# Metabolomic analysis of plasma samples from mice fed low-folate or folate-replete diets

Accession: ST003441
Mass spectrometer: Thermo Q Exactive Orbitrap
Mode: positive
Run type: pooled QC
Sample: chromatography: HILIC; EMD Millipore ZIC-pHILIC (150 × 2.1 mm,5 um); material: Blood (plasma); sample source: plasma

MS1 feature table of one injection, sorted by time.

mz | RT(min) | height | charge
1068.201 | 27.60 | 7.2e4 | -
1053.053 | 27.60 | 6.0e4 | -
1039.675 | 27.60 | 5.6e4 | -
1030.571 | 27.60 | 5.3e4 | -
1079.490 | 27.60 | 4.9e4 | -
1089.783 | 27.60 | 1.4e5 | -
1045.781 | 27.61 | 5.7e4 | -
1082.443 | 27.61 | 5.4e4 | -
1002.280 | 27.61 | 5.4e4 | -
1060.253 | 27.61 | 7.7e4 | -
1074.712 | 27.61 | 7.6e4 | -
1069.346 | 27.61 | 6.7e4 | -
1046.688 | 27.61 | 5.3e4 | -
1077.575 | 27.61 | 5.3e4 | -
1050.187 | 27.62 | 7.2e4 | -
1072.554 | 27.62 | 6.4e4 | -
1076.615 | 27.62 | 5.6e4 | -
1067.920 | 27.62 | 5.1e4 | -
1026.423 | 27.62 | 7.3e4 | -
1089.079 | 27.62 | 5.2e4 | -
1075.172 | 27.63 | 6.8e4 | -
1056.383 | 27.63 | 5.7e4 | -
1059.398 | 27.63 | 5.7e4 | -
1093.902 | 27.63 | 4.9e4 | -
1074.788 | 27.64 | 6.5e4 | -
1084.444 | 27.64 | 5.9e4 | -
1042.086 | 27.64 | 7.4e4 | -
1034.752 | 27.64 | 5.7e4 | -
1084.902 | 27.65 | 6.1e4 | -
1045.048 | 27.65 | 6.0e4 | -
1023.554 | 27.65 | 5.3e4 | -
1074.931 | 27.66 | 6.8e4 | -
1052.940 | 27.66 | 5.0e4 | -
1092.480 | 27.67 | 7.6e4 | -
1089.160 | 27.67 | 6.8e4 | -
1091.413 | 27.68 | 5.9e4 | -
1094.292 | 27.69 | 6.6e4 | -
1085.411 | 27.69 | 5.8e4 | -
1093.544 | 27.70 | 5.2e4 | -
1089.910 | 27.70 | 7.5e4 | -
1047.478 | 27.70 | 6.4e4 | -
1066.122 | 27.70 | 5.3e4 | -
1074.124 | 27.70 | 5.0e4 | -
1034.225 | 27.71 | 6.0e4 | -
1039.387 | 27.77 | 5.6e4 | -
1089.771 | 27.80 | 6.1e4 | -
1045.675 | 27.83 | 5.9e4 | -
1089.407 | 27.85 | 6.4e4 | -
1074.853 | 27.87 | 5.3e4 | -
